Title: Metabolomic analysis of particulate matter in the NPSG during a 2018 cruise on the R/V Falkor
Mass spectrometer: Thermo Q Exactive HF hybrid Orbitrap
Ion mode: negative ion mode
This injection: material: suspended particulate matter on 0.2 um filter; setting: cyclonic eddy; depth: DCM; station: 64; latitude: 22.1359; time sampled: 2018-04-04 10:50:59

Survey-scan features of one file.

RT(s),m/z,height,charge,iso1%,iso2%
81,108.019,1.6e5,-,-,-
82,114.935,5.0e5,-,-,-
82,101.060,3.4e5,-,-,-
82,393.214,1.4e5,-,-,-
82,329.161,1.2e5,-,-,-
83,347.886,1.7e5,-,-,-
83,217.071,1.5e5,-,-,-
83,75.993,8.6e4,-,-,-
84,96.008,1.5e5,-,-,-
84,117.928,1.3e5,-,-,-
84,107.037,1.1e5,-,-,-
84,134.071,9.9e4,-,-,-
84,277.166,9.1e4,-,-,-
85,81.045,3.7e5,-,-,-
85,162.066,2.0e5,-,-,-
85,149.046,1.8e5,-,-,-
86,331.140,1.2e5,-,-,-
86,612.797,1.0e5,-,-,-
87,311.169,2.2e5,-,-,-
87,64.000,1.2e5,-,-,-
87,249.098,1.1e5,-,-,-
88,114.935,5.5e5,-,-,-
88,265.148,2.9e5,-,-,-
88,61.010,1.7e5,-,-,-
88,299.150,1.1e5,-,-,-
90,96.976,3.6e5,-,-,-
90,297.153,1.8e5,-,-,-
90,301.129,1.5e5,-,-,-
90,325.185,1.4e5,-,-,-
91,117.018,1.2e5,-,-,-
91,301.166,1.6e5,-,-,-
91,293.124,1.1e5,-,-,-
91,290.133,1.0e5,-,-,-
92,214.153,9.8e4,-,-,-
93,293.176,2.4e5,-,-,-
93,61.009,2.2e5,-,-,-
93,278.143,2.1e5,-,-,-
93,60.974,2.0e5,-,-,-
93,125.899,1.1e5,-,-,-
94,227.389,1.7e5,-,-,-
95,471.944,2.0e5,-,-,-
95,331.177,1.8e5,-,-,-
95,227.201,1.6e5,-,-,-
95,345.156,1.4e5,-,-,-
95,96.008,1.1e5,-,-,-
96,205.108,1.3e5,-,-,-
96,255.124,9.8e4,-,-,-
97,185.154,2.3e5,-,-,-
97,61.003,2.0e5,-,-,-
98,141.000,1.3e5,-,-,-
98,261.098,1.2e5,-,-,-
98,194.043,1.1e5,-,-,-
99,358.262,1.4e5,-,-,-
99,241.144,1.0e5,-,-,-
100,171.138,5.5e5,-,-,-
100,131.035,5.4e5,-,-,-
100,148.051,5.2e5,-,-,-
100,172.138,2.6e5,-,-,-
100,147.067,2.4e5,-,-,-
100,144.056,2.1e5,-,-,-
100,373.187,2.0e5,-,-,-
100,60.974,1.8e5,-,-,-
100,183.067,8.6e4,-,-,-
101,82.040,6.7e5,-,-,-
101,65.013,6.7e5,-,-,-
101,105.045,6.3e5,-,-,-
101,121.051,5.8e5,-,-,-
101,65.997,5.7e5,-,-,-
101,136.051,5.5e5,-,-,-
101,68.013,5.3e5,-,-,-
101,130.040,5.2e5,-,-,-
101,134.035,5.1e5,-,-,-
101,163.062,5.0e5,-,-,-
101,123.055,4.8e5,-,-,-
101,171.067,4.5e5,-,-,-
101,133.051,4.3e5,-,-,-
101,150.067,4.3e5,-,-,-
101,118.040,4.0e5,-,-,-
101,110.035,3.4e5,-,-,-
101,124.051,3.3e5,-,-,-
101,186.078,3.1e5,-,-,-
101,111.055,2.9e5,-,-,-
101,99.019,2.7e5,-,-,-
101,162.067,2.6e5,-,-,-
101,138.066,2.5e5,-,-,-
101,146.071,2.3e5,-,-,-
101,215.165,2.1e5,-,-,-
101,96.056,1.8e5,-,-,-
101,93.008,1.4e5,-,-,-
101,285.135,1.3e5,-,-,-
102,60.869,6.1e5,-,-,-
102,213.149,4.8e5,-,-,-
102,257.140,1.8e5,-,-,-
102,374.257,1.7e5,-,-,-
102,153.091,1.2e5,-,-,-
103,165.019,1.5e5,-,-,-
103,213.113,1.3e5,-,-,-
103,173.118,1.0e5,-,-,-
104,114.935,4.7e5,-,-,-
104,227.385,2.2e5,-,-,-
